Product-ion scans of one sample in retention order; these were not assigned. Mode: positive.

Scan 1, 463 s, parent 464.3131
(123.1074 67)
(129.0767 67)
(138.9780 66)
(140.0725 61)
(148.1192 73)
(155.0095 162)
(170.0537 54)
(173.0179 52)
(181.0796 58)
(182.8316 52)
(201.1564 55)
(214.0791 58)
(249.2719 51)
(279.1587 60)
(285.2168 52)
(291.2255 63)
(292.3011 651)
(293.3034 89)
(307.2331 60)
(310.3103 326)
(311.3072 84)
(316.6626 60)
(327.2881 98)
(331.2602 55)
(350.2128 69)
(352.6532 64)
(361.3025 52)
(367.1403 58)
(390.2775 139)
(407.1985 57)
(419.2331 66)
(429.3437 67)
(447.3236 104)
(447.6819 75)
(448.3586 55)
(464.3157 1000)

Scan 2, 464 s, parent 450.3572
(83.0811 67)
(85.0286 100)
(92.0563 77)
(94.0746 59)
(97.0758 67)
(110.0709 71)
(131.0828 65)
(144.0879 61)
(155.1093 173)
(159.0715 63)
(179.1483 61)
(183.1152 75)
(184.0755 110)
(199.1122 59)
(202.1690 69)
(216.1323 55)
(220.1042 61)
(294.3089 79)
(299.1908 77)
(300.2105 96)
(306.2474 69)
(323.2170 75)
(371.2016 83)
(376.1044 84)
(377.8921 57)
(388.3281 69)
(389.2225 75)
(404.8806 77)
(413.1985 57)
(414.9339 67)
(415.3174 61)
(422.3354 59)
(429.1892 61)
(431.3094 69)
(435.3214 94)
(450.3589 1000)

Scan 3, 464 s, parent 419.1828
(82.9443 61)
(95.0830 61)
(98.9728 83)
(121.0955 61)
(123.1164 61)
(124.9503 65)
(144.0943 59)
(191.0256 72)
(191.1070 70)
(196.0926 72)
(199.1512 65)
(202.1019 90)
(214.9429 56)
(247.0526 70)
(278.1212 63)
(287.3255 76)
(294.1283 65)
(298.1654 70)
(306.1641 67)
(315.9006 58)
(323.3016 90)
(331.1425 63)
(332.2165 58)
(339.2193 110)
(340.2247 65)
(342.1777 61)
(357.2697 72)
(361.2220 83)
(372.6503 86)
(375.9589 67)
(395.0378 58)
(403.2020 74)
(416.8183 61)
(417.2629 153)
(417.3994 101)
(419.1836 1000)

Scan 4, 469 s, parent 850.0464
(125.9864 76)
(129.1056 82)
(146.9824 84)
(184.0764 132)
(209.0902 112)
(217.9596 78)
(284.1268 78)
(299.0955 82)
(320.9171 84)
(323.1456 80)
(327.2874 97)
(347.2246 86)
(365.1951 80)
(367.1847 73)
(408.9967 73)
(411.9436 78)
(430.2139 91)
(449.9604 76)
(467.1999 78)
(471.2919 86)
(497.9866 78)
(508.6805 86)
(520.2390 73)
(521.2831 127)
(525.2447 78)
(528.3496 73)
(544.9703 84)
(582.7980 73)
(710.5276 80)
(807.9112 80)
(807.9971 1000)
(809.0027 179)
(811.3640 106)
(814.1161 76)
(814.2987 80)
(850.0573 281)

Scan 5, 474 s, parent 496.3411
(87.0696 57)
(104.1048 576)
(105.1120 77)
(123.1173 62)
(124.9995 297)
(136.9283 65)
(144.0082 59)
(149.0903 70)
(162.9419 60)
(184.0727 743)
(185.0620 82)
(186.0772 77)
(200.1140 60)
(240.1144 62)
(249.1806 77)
(251.1829 59)
(255.0932 77)
(264.9281 94)
(277.1337 64)
(304.9569 72)
(309.2199 69)
(313.2035 62)
(334.9000 67)
(339.2090 76)
(353.3098 79)
(355.3264 60)
(400.7758 64)
(417.2877 62)
(473.7739 76)
(479.3240 111)
(480.3471 60)
(493.3101 193)
(493.3518 62)
(494.2546 69)
(494.3605 983)
(496.3422 1000)

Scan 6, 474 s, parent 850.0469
(104.0992 42)
(120.0770 47)
(149.1299 49)
(184.0748 56)
(192.8858 42)
(232.9357 56)
(254.9741 76)
(261.8730 47)
(281.0906 51)
(319.9370 62)
(321.1968 56)
(327.2530 46)
(330.8568 54)
(340.9165 42)
(378.2597 41)
(405.1967 42)
(414.9343 70)
(424.0992 45)
(433.0151 41)
(435.2365 42)
(485.2316 46)
(504.2833 47)
(519.2513 61)
(543.9666 114)
(579.3154 41)
(611.1602 44)
(622.0462 46)
(704.8472 44)
(710.8173 50)
(808.0038 1000)
(808.9950 101)
(850.0510 202)

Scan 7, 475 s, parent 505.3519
(87.9748 75)
(97.1058 81)
(104.1055 1000)
(107.1424 64)
(109.0947 70)
(124.9992 256)
(161.1301 104)
(181.0249 141)
(184.0746 460)
(199.0259 60)
(207.0958 70)
(213.1181 101)
(235.0983 59)
(263.0613 71)
(289.1744 212)
(291.1987 101)
(308.9201 66)
(314.9588 60)
(341.3012 95)
(387.0420 62)
(399.7318 73)
(405.1747 79)
(409.2750 60)
(413.2981 64)
(417.3253 64)
(419.7751 77)
(423.3003 66)
(428.2152 60)
(451.1796 92)
(459.6917 70)
(483.2616 81)
(490.6831 59)
(493.8025 60)
(502.3469 92)
(503.3445 375)
(505.3492 146)

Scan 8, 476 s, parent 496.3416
(104.1056 468)
(123.1142 48)
(124.9980 296)
(131.0859 49)
(135.1185 63)
(160.0852 44)
(181.0252 97)
(182.0329 51)
(184.0757 1000)
(185.0767 84)
(196.0630 53)
(207.1163 63)
(213.0201 46)
(214.1139 47)
(226.1970 53)
(239.1458 53)
(240.0885 61)
(245.1867 53)
(251.2032 52)
(258.1196 51)
(275.2063 62)
(309.1423 49)
(322.1738 49)
(347.6602 49)
(353.3026 63)
(362.1202 48)
(369.2794 56)
(419.2466 54)
(455.7764 48)
(478.3275 59)
(479.3357 54)
(493.3071 184)
(493.3482 66)
(494.3040 62)
(494.3594 666)
(496.3358 633)

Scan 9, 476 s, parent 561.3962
(104.1069 48)
(136.9305 46)
(145.0987 33)
(147.1211 34)
(193.9956 33)
(209.0882 31)
(230.9219 25)
(231.0629 30)
(273.0778 40)
(278.1463 63)
(295.1913 34)
(297.1346 36)
(315.1895 28)
(319.1901 41)
(341.8361 35)
(346.7424 31)
(353.1939 29)
(369.2533 38)
(372.8286 35)
(407.2390 38)
(415.0730 32)
(415.2520 33)
(470.8270 31)
(471.2155 34)
(483.3054 34)
(499.2763 39)
(501.3509 31)
(505.2215 33)
(513.1837 27)
(519.2036 25)
(526.2821 41)
(540.4871 30)
(558.3656 61)
(558.9076 27)
(559.3447 28)
(561.3973 1000)

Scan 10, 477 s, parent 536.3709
(93.0685 59)
(104.1052 442)
(115.1093 203)
(124.9985 137)
(133.9785 59)
(155.0117 49)
(157.0841 58)
(166.0604 47)
(167.0668 61)
(184.0725 1000)
(185.0799 214)
(187.0488 61)
(194.9991 50)
(212.1529 58)
(222.1360 50)
(257.0743 58)
(279.1441 51)
(316.7872 49)
(335.2173 50)
(353.3039 133)
(356.3218 65)
(371.1124 58)
(379.1279 50)
(401.4789 59)
(425.3432 57)
(435.1814 61)
(468.2146 55)
(486.0972 55)
(492.0084 63)
(499.2968 66)
(516.3377 59)
(519.3612 76)
(533.2851 143)
(533.3500 62)
(534.3019 66)
(536.3760 947)

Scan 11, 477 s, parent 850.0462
(104.1079 85)
(129.0992 77)
(165.0017 74)
(184.0743 153)
(195.0651 92)
(216.0629 68)
(227.9183 76)
(236.9577 114)
(253.1472 81)
(255.0840 74)
(297.9260 79)
(319.9322 70)
(337.9429 98)
(339.9395 125)
(359.9462 90)
(369.1108 88)
(403.1736 79)
(424.1767 68)
(426.8726 70)
(429.2975 83)
(447.0672 79)
(487.7676 74)
(519.2145 79)
(543.9599 110)
(559.2330 77)
(560.8373 85)
(619.2583 79)
(627.2440 70)
(653.1467 81)
(661.3766 81)
(663.1334 70)
(675.9770 120)
(808.0007 1000)
(809.0010 118)
(813.2894 70)
(850.0582 403)

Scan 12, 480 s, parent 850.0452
(95.0459 156)
(102.0542 162)
(104.1053 193)
(146.9822 265)
(184.0716 308)
(188.9818 128)
(190.1217 143)
(198.9757 109)
(217.0136 134)
(240.1302 137)
(248.9199 137)
(249.1254 131)
(265.8984 140)
(338.9251 159)
(351.1700 106)
(378.7863 106)
(423.1738 150)
(429.1851 122)
(444.2968 112)
(471.9533 137)
(478.3423 146)
(487.2954 184)
(498.3094 159)
(503.3312 150)
(543.9639 162)
(546.3512 324)
(569.1252 115)
(583.2286 112)
(645.7654 128)
(653.6948 156)
(761.8997 115)
(782.5656 171)
(807.9955 1000)
(809.0217 287)
(813.3351 112)
(850.0532 171)

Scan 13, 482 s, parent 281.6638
(97.0989 89)
(104.1035 140)
(109.0648 99)
(109.1019 113)
(111.0843 86)
(112.9902 247)
(118.9181 89)
(124.9982 323)
(132.0029 118)
(136.9240 129)
(138.1326 94)
(139.0306 129)
(149.0229 91)
(154.9408 183)
(162.9462 204)
(167.0462 121)
(177.1713 78)
(181.0332 121)
(182.0226 97)
(184.0712 1000)
(185.0777 140)
(198.9660 229)
(199.0608 105)
(210.9737 86)
(227.1824 75)
(240.0990 559)
(267.1443 94)
(280.1266 126)

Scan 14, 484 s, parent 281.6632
(83.0496 94)
(83.0845 285)
(85.0922 206)
(86.0946 401)
(95.0835 365)
(104.1062 130)
(118.9223 253)
(135.1132 188)
(135.9240 126)
(139.1140 141)
(143.0084 101)
(152.0361 119)
(153.1236 170)
(162.9499 137)
(180.9550 141)
(181.0245 281)
(184.0731 841)
(184.1557 130)
(185.1482 112)
(190.9613 116)
(192.9567 119)
(195.1772 177)
(214.9257 116)
(222.0190 134)
(235.2354 116)
(239.2389 137)
(240.0978 1000)
(241.0940 231)
(247.1454 199)
(265.2515 155)
(266.2560 141)
(271.1543 181)
(280.0953 137)

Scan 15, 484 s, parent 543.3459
(81.0696 42)
(85.1013 128)
(86.0957 180)
(95.0846 155)
(104.1061 244)
(109.1035 101)
(146.9821 1000)
(162.9454 61)
(184.0754 103)
(240.0975 169)
(267.2709 44)
(285.2783 134)
(291.1666 59)
(303.2885 75)
(317.1053 44)
(321.1700 91)
(322.1693 42)
(323.2340 44)
(341.3049 710)
(342.3200 168)
(383.2952 61)
(395.4853 65)
(439.1252 43)
(468.3909 48)
(487.1504 72)
(487.2776 844)
(487.6758 52)
(488.2781 222)
(496.3881 42)
(498.4820 106)
(498.9936 78)
(500.3159 55)
(505.3534 45)
(526.3649 61)
(528.5900 44)
(541.2991 60)

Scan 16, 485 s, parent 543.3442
(86.0952 125)
(104.1045 557)
(124.9980 239)
(146.9799 992)
(162.9456 144)
(174.8724 155)
(181.0871 129)
(184.0738 227)
(240.1015 129)
(246.1498 178)
(269.2357 174)
(324.8518 189)
(325.0081 125)
(337.1984 117)
(341.3094 1000)
(342.3077 348)
(353.1940 114)
(356.4209 136)
(359.2131 159)
(387.0927 167)
(395.4753 129)
(428.2164 129)
(431.3090 133)
(484.2913 197)
(487.2796 962)
(488.2856 273)
(493.4584 133)
(498.4804 383)
(507.5033 424)
(509.9579 121)
(516.4934 144)
(519.0187 155)
(519.1848 121)
(528.2137 140)
(528.3420 273)
(540.3670 125)

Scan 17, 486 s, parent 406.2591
(123.1164 157)
(134.0657 272)
(136.9324 152)
(145.1015 225)
(147.1127 199)
(151.0823 251)
(165.0532 178)
(182.1059 314)
(188.9647 199)
(212.9878 183)
(229.1985 194)
(231.9754 194)
(233.1157 167)
(238.1861 157)
(246.1552 215)
(263.1944 209)
(296.8394 194)
(300.6776 251)
(301.9954 157)
(303.1279 188)
(319.9390 157)
(327.3011 167)
(330.2068 157)
(335.1912 157)
(337.1706 251)
(342.1607 220)
(343.2963 188)
(346.2447 147)
(356.1796 162)
(364.3384 241)
(366.3815 173)
(373.2378 246)
(386.2867 188)
(389.3118 167)
(403.3465 162)
(406.2619 1000)

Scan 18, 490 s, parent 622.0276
(95.0829 49)
(113.1306 43)
(120.9661 41)
(124.0836 48)
(151.0804 66)
(167.9393 51)
(175.0764 50)
(184.0685 59)
(191.9569 43)
(227.9254 116)
(229.9215 103)
(232.9259 44)
(246.9162 75)
(250.9201 52)
(264.9801 48)
(265.0124 79)
(267.9382 55)
(269.9387 62)
(274.9429 57)
(283.0213 121)
(285.9461 43)
(287.9462 100)
(288.9903 54)
(291.9355 77)
(310.9376 49)
(341.3194 69)
(342.3139 69)
(395.9603 41)
(414.9665 47)
(461.2644 74)
(477.1827 46)
(477.9883 44)
(535.6499 65)
(540.0161 91)
(620.2797 47)
(622.0295 1000)

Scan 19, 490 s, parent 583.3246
(84.9584 148)
(97.0991 148)
(104.1006 226)
(133.0594 128)
(136.9310 331)
(155.0103 1000)
(184.0755 716)
(188.8902 128)
(210.9666 234)
(221.1133 167)
(250.9077 128)
(294.2085 167)
(297.1190 327)
(298.1318 132)
(303.1758 140)
(316.9904 175)
(331.2190 125)
(334.4007 144)
(335.2233 121)
(341.3062 829)
(342.3033 280)
(370.1941 167)
(378.1296 156)
(412.9405 140)
(421.1657 128)
(433.0296 226)
(459.2319 140)
(517.0698 163)
(524.3671 370)
(525.3798 253)
(539.2402 125)
(546.3654 179)
(559.8000 167)
(565.3237 125)
(581.3035 179)
(581.3704 237)

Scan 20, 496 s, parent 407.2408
(97.0995 36)
(106.8868 42)
(136.9348 53)
(150.1301 38)
(177.0907 35)
(184.0762 81)
(191.0071 35)
(206.1643 44)
(211.1276 39)
(213.0090 37)
(223.9864 34)
(229.1242 38)
(231.0547 37)
(235.0945 152)
(236.0971 54)
(239.1527 56)
(253.1458 34)
(274.8854 37)
(293.2151 43)
(295.1163 136)
(304.1109 42)
(309.3081 34)
(312.1324 39)
(323.2339 34)
(333.1094 42)
(337.2355 45)
(341.1084 48)
(343.0209 38)
(355.1845 43)
(357.2061 56)
(359.7052 77)
(388.3288 39)
(389.2969 37)
(405.2625 143)
(405.3471 93)
(407.2397 1000)

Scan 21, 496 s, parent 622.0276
(95.0839 18)
(97.0638 18)
(158.0573 20)
(164.9634 16)
(165.0053 21)
(184.0735 110)
(208.9667 20)
(212.9119 24)
(229.9233 26)
(239.1300 17)
(245.9382 20)
(246.9180 17)
(250.9103 17)
(251.1304 29)
(269.9371 23)
(270.9811 21)
(274.9382 20)
(285.1722 18)
(285.9528 29)
(301.0508 17)
(309.9447 21)
(323.2485 20)
(325.2323 38)
(353.9560 37)
(369.2570 18)
(393.9630 35)
(396.8520 17)
(415.9750 26)
(455.9840 37)
(457.9727 31)
(539.8268 19)
(540.0119 71)
(579.3293 23)
(619.4306 42)
(620.3917 25)
(622.0295 1000)

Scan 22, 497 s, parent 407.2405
(111.0828 31)
(111.1191 36)
(113.0746 31)
(121.0672 33)
(150.8976 51)
(152.0075 47)
(160.0321 42)
(167.1055 85)
(171.0824 46)
(177.0906 34)
(184.0750 55)
(187.1448 42)
(195.1166 51)
(197.1491 39)
(201.0967 39)
(212.0255 76)
(212.2097 44)
(233.0196 51)
(234.0547 57)
(237.0872 45)
(262.2195 36)
(264.2641 35)
(272.1464 34)
(289.1548 47)
(291.2319 33)
(308.2468 53)
(328.2762 40)
(331.2145 76)
(335.1641 83)
(349.2346 36)
(369.2340 40)
(377.2371 61)
(387.3176 47)
(405.2436 62)
(405.3071 35)
(407.2445 1000)

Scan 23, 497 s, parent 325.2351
(80.9463 47)
(96.0109 83)
(105.9681 49)
(118.1039 53)
(119.0838 122)
(124.9871 71)
(131.0006 61)
(157.0150 77)
(163.0093 71)
(181.0848 97)
(184.0740 122)
(202.1052 59)
(212.1305 65)
(249.2517 65)
(270.1191 55)
(285.1022 63)
(291.1790 120)
(293.2062 107)
(299.6828 87)
(300.0562 103)
(303.1487 57)
(303.2086 55)
(303.8636 55)
(305.1318 53)
(307.1703 35)
(307.2852 57)
(309.1540 59)
(323.1411 43)
(323.2382 91)
(323.2591 89)
(325.2333 1000)

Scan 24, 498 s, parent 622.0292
(104.1033 25)
(130.0491 18)
(184.0725 136)
(185.0744 21)
(191.1052 37)
(210.9190 27)
(212.9156 24)
(227.9284 28)
(229.1501 18)
(229.9223 23)
(243.9404 31)
(249.9183 21)
(269.9417 40)
(274.9333 28)
(287.9487 17)
(299.1349 18)
(307.1610 17)
(321.2404 19)
(323.2565 22)
(325.2343 30)
(335.2200 17)
(343.0504 24)
(349.9686 27)
(351.9565 24)
(381.9469 17)
(415.1677 17)
(475.3806 20)
(477.9935 19)
(478.9858 19)
(540.0042 49)
(558.0157 20)
(562.1595 19)
(565.0650 17)
(608.7692 19)
(619.3986 19)
(622.0299 1000)

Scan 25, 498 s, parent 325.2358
(90.0546 144)
(95.0842 102)
(96.0922 83)
(97.0996 49)
(118.9234 54)
(118.9938 71)
(163.1489 102)
(167.0021 114)
(168.1381 83)
(173.9910 88)
(175.1544 80)
(180.9603 85)
(193.1569 88)
(210.0957 88)
(226.2125 54)
(235.2435 114)
(238.0435 95)
(245.2155 85)
(246.9915 90)
(263.1510 85)
(265.2463 80)
(266.9908 107)
(268.0772 73)
(282.1663 78)
(291.1709 129)
(293.2230 109)
(294.1255 51)
(296.0549 75)
(305.2441 117)
(305.6969 88)
(308.2089 80)
(313.1675 85)
(323.1697 63)
(323.2119 109)
(323.2594 68)
(325.2374 1000)

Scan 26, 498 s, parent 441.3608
(80.9476 592)
(93.0730 303)
(99.0722 230)
(113.0588 257)
(139.0115 257)
(140.0689 763)
(146.9754 197)
(163.1073 211)
(165.1238 257)
(171.0360 204)
(174.1012 250)
(185.1272 224)
(203.9031 217)
(244.0978 303)
(257.0469 250)
(259.0601 217)
(263.2353 237)
(281.2434 211)
(283.2614 388)
(299.1517 217)
(323.1221 243)
(340.3151 592)
(345.3151 204)
(347.1817 197)
(366.3426 237)
(374.1815 329)
(387.3250 895)
(388.3332 414)
(389.3345 211)
(405.3441 1000)
(406.3445 671)
(422.3551 217)
(423.2170 197)
(423.3474 309)
(439.1189 257)
(439.2316 290)

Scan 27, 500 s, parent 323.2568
(79.0515 134)
(81.0696 123)
(83.0118 169)
(83.0847 157)
(98.9699 50)
(106.1101 184)
(107.9475 88)
(131.0033 80)
(159.1184 65)
(167.1495 119)
(199.0596 88)
(227.0260 448)
(260.0899 96)
(263.1902 146)
(264.1201 134)
(265.2487 107)
(266.7447 119)
(284.2675 100)
(285.2604 119)
(307.2622 115)
(321.2256 260)
(323.2562 1000)

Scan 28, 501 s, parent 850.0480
(86.0946 93)
(104.1046 77)
(153.0521 93)
(175.9911 153)
(184.0723 381)
(201.0903 93)
(245.9370 121)
(247.9330 214)
(268.9228 81)
(317.1182 84)
(319.9321 121)
(323.1773 77)
(337.2070 169)
(345.2413 88)
(408.1201 100)
(413.2545 97)
(445.2689 109)
(487.2867 109)
(499.2581 81)
(504.3465 111)
(546.3538 162)
(547.3383 84)
(549.3100 77)
(584.2962 77)
(623.3065 102)
(630.9616 79)
(655.9682 118)
(675.9850 95)
(778.8317 79)
(782.5743 109)
(796.3395 88)
(801.5242 84)
(802.7652 97)
(807.9982 1000)
(808.9956 276)
(850.0525 253)

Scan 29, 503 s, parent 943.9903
(146.9833 300)
(147.9861 191)
(154.1305 131)
(182.0617 112)
(184.0728 127)
(198.9353 169)
(207.1115 127)
(217.0677 131)
(253.1407 120)
(273.0419 105)
(312.1892 116)
(399.0046 165)
(403.3577 142)
(445.2732 116)
(449.2501 191)
(466.3366 116)
(473.3660 112)
(479.3796 154)
(483.8207 206)
(488.3149 112)
(513.2422 176)
(572.3737 229)
(587.9120 124)
(647.2352 120)
(648.1444 131)
(660.1923 120)
(684.1924 116)
(687.1412 127)
(746.2422 142)
(769.7990 112)
(802.4416 131)
(823.2174 146)
(830.1252 139)
(879.2676 142)
(942.4786 135)
(943.9947 1000)

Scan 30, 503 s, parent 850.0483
(184.0725 291)
(185.0759 127)
(228.9088 241)
(233.9087 157)
(234.8290 134)
(245.9265 110)
(251.1300 127)
(286.7721 117)
(291.9378 127)
(308.8195 114)
(357.9688 177)
(424.2143 110)
(449.2502 114)
(473.2138 157)
(494.7487 124)
(500.9956 134)
(503.2506 130)
(503.2812 114)
(523.9468 124)
(533.2798 120)
(547.3425 114)
(563.9761 191)
(576.1389 124)
(656.2263 144)
(697.6785 114)
(754.1561 117)
(783.5648 117)
(807.9954 1000)
(808.9973 324)
(810.0089 207)
(810.5705 114)
(843.0245 117)
(846.5416 181)
(847.5970 164)
(848.5191 114)
(850.0450 338)

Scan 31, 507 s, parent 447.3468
(82.9474 160)
(107.0821 219)
(131.0843 260)
(141.0700 164)
(147.0608 223)
(159.1140 214)
(161.0831 185)
(173.1329 252)
(183.9075 164)
(199.1749 172)
(214.9870 185)
(247.1763 206)
(277.1841 168)
(306.0533 302)
(306.8365 189)
(313.2462 168)
(325.2375 172)
(328.0999 164)
(333.2155 168)
(385.3119 202)
(387.3195 185)
(391.3046 206)
(401.3400 177)
(402.3386 311)
(409.3059 202)
(411.2330 231)
(411.3325 277)
(416.2837 214)
(425.2434 214)
(428.8557 252)
(429.3152 349)
(429.3468 471)
(430.3431 256)
(439.2381 349)
(445.3320 240)
(447.3504 1000)

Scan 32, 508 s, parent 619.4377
(81.0710 63)
(125.9894 56)
(137.0944 94)
(140.0618 83)
(160.9655 63)
(171.0990 76)
(184.0682 89)
(212.9261 60)
(227.9298 60)
(242.1129 67)
(246.9227 80)
(265.1152 55)
(265.9452 66)
(269.9279 76)
(271.9333 56)
(286.9303 55)
(287.1399 54)
(287.9493 79)
(289.9496 66)
(291.9436 98)
(332.9415 66)
(333.9483 55)
(351.9638 67)
(353.9693 56)
(354.0669 59)
(367.1371 55)
(413.9814 72)
(463.2101 62)
(476.2067 96)
(540.0031 181)
(558.0139 68)
(561.3995 109)
(585.2910 58)
(599.2219 56)
(616.2692 70)
(619.4375 1000)

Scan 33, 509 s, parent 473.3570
(95.0860 1000)
(97.0991 341)
(109.1047 903)
(121.0998 805)
(145.1011 366)
(155.0835 496)
(170.0793 350)
(183.0372 366)
(185.1293 276)
(187.1507 276)
(191.1763 325)
(203.1109 309)
(204.0952 268)
(219.1354 463)
(233.2255 301)
(279.2157 309)
(280.2099 301)
(289.1951 276)
(291.2066 268)
(295.1191 350)
(296.0883 285)
(299.1576 415)
(313.2451 317)
(321.2116 350)
(331.2361 276)
(341.2344 276)
(343.2664 293)
(358.2437 406)
(373.2319 561)
(391.3466 406)
(435.2495 341)
(444.4413 293)
(455.3443 317)
(471.1385 276)
(471.3265 333)
(471.3558 529)

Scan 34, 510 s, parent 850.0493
(80.9361 86)
(143.0836 81)
(147.0764 75)
(164.9658 83)
(165.0864 88)
(180.9794 90)
(184.0764 570)
(185.0783 101)
(221.9493 92)
(297.9240 81)
(300.1234 110)
(319.9333 79)
(320.9238 105)
(354.2968 77)
(411.9400 81)
(413.0574 77)
(487.2773 81)
(488.2943 107)
(488.3663 79)
(504.3267 75)
(507.0669 77)
(519.3089 121)
(529.3307 105)
(545.3338 81)
(548.3303 75)
(675.9830 99)
(676.9870 107)
(687.3057 92)
(745.3783 79)
(752.7556 101)
(776.9996 79)
(793.4274 75)
(808.0037 1000)
(809.0041 79)
(810.4743 92)
(850.0444 158)

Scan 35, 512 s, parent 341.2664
(97.0870 74)
(97.0989 69)
(99.9861 67)
(109.0969 67)
(111.1184 50)
(134.1157 61)
(141.1215 43)
(147.1194 85)
(149.0995 48)
(155.9589 51)
(157.0984 48)
(163.0751 55)
(177.1273 58)
(210.9000 48)
(235.1213 63)
(237.0922 43)
(239.0877 43)
(244.8682 63)
(245.0704 45)
(249.9909 64)
(253.2172 55)
(260.2062 40)
(283.2288 37)
(294.2869 67)
(298.0619 58)
(298.1403 67)
(299.1596 80)
(299.2427 50)
(300.2000 51)
(306.9209 69)
(307.1147 75)
(307.2660 59)
(309.1439 50)
(326.3788 74)
(337.1116 59)
(341.2650 1000)

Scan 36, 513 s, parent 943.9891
(104.1083 118)
(166.8629 120)
(175.1381 137)
(176.1566 61)
(192.0572 83)
(265.1100 71)
(307.0843 71)
(323.2251 64)
(342.2617 68)
(356.2179 109)
(356.2569 97)
(390.2137 76)
(400.1886 94)
(433.0309 90)
(441.1780 85)
(455.2239 64)
(475.2946 101)
(485.2386 73)
(504.9280 109)
(526.0935 78)
(535.3843 68)
(551.5156 76)
(572.0504 66)
(577.2747 71)
(644.2684 64)
(649.4183 76)
(658.9324 66)
(739.5416 78)
(750.9371 66)
(790.5580 66)
(813.3545 66)
(829.3213 125)
(834.5283 92)
(857.3206 123)
(940.9648 101)
(943.9874 1000)

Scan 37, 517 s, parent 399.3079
(86.0969 39)
(104.1084 58)
(123.1178 74)
(124.9942 46)
(128.9832 55)
(155.0329 36)
(157.0258 45)
(173.0240 49)
(176.0406 38)
(177.0989 38)
(184.0755 85)
(205.0172 47)
(225.0187 46)
(229.0891 46)
(239.1331 40)
(261.1349 47)
(264.2669 43)
(265.1616 54)
(272.9711 40)
(297.9937 45)
(313.1397 69)
(321.2137 171)
(331.2087 100)
(337.1735 36)
(339.2185 262)
(340.2232 147)
(341.1635 47)
(357.2345 107)
(358.2239 128)
(361.2230 45)
(363.2902 57)
(365.0197 45)
(373.1981 53)
(387.0063 54)
(397.1826 74)
(399.3072 1000)

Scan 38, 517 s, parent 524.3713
(86.0964 49)
(104.1087 271)
(106.9269 46)
(124.9993 211)
(153.1280 50)
(163.0201 47)
(184.0731 895)
(194.0468 40)
(201.1281 50)
(204.1534 56)
(205.1644 50)
(225.1811 64)
(238.1062 44)
(256.1751 40)
(283.1992 54)
(295.2192 41)
(303.1038 43)
(339.2275 64)
(357.1986 39)
(367.9503 40)
(373.2063 42)
(411.2759 43)
(423.1366 41)
(426.3104 63)
(442.9754 59)
(448.2617 40)
(459.2585 43)
(466.2400 46)
(486.3340 92)
(498.4960 115)
(505.7266 51)
(506.3622 87)
(507.4932 64)
(521.3521 91)
(522.3492 104)
(524.3759 1000)

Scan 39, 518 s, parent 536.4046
(104.1065 1000)
(124.9977 176)
(136.9978 55)
(155.0902 60)
(161.0682 65)
(177.1249 60)
(180.0704 80)
(184.0718 561)
(185.0759 138)
(207.1682 60)
(223.1695 62)
(225.0007 62)
(225.0806 59)
(245.0133 65)
(249.1776 52)
(267.9900 59)
(277.2176 52)
(287.9148 67)
(303.0524 54)
(336.8495 57)
(339.1941 75)
(373.2240 54)
(382.2797 72)
(385.2650 54)
(387.1568 62)
(399.7831 59)
(405.1621 55)
(409.3181 80)
(439.3605 86)
(457.3625 55)
(473.2540 73)
(491.3127 54)
(519.4048 73)
(533.3788 197)
(534.3979 111)
(536.4117 977)

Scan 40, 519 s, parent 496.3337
(104.1087 206)
(105.0660 72)
(107.0443 82)
(109.1018 74)
(124.9949 67)
(134.9422 96)
(163.1122 65)
(168.1177 80)
(177.0888 98)
(184.0719 261)
(185.0256 70)
(207.1681 76)
(214.8751 67)
(229.2000 63)
(232.1727 65)
(235.2105 78)
(247.1692 82)
(261.1087 63)
(265.1058 59)
(272.8848 65)
(277.2157 65)
(285.1841 69)
(291.2264 80)
(316.0002 78)
(355.1889 61)
(364.2602 74)
(391.0161 74)
(439.2377 59)
(447.2949 72)
(453.9365 63)
(488.2950 82)
(491.7881 83)
(493.1758 78)
(493.2987 65)
(494.3382 63)
(496.3326 1000)

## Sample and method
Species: Homo sapiens
Mass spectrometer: maXis 4G
Preparation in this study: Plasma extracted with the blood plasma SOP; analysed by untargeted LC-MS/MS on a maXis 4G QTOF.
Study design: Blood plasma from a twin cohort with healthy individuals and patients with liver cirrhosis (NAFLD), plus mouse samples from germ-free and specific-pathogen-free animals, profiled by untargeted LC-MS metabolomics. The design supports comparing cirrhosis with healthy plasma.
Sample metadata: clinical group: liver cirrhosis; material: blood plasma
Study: Nobel twin study blood plasma
Tags: blood, serum, twins, NAFLD, Cirrhosis
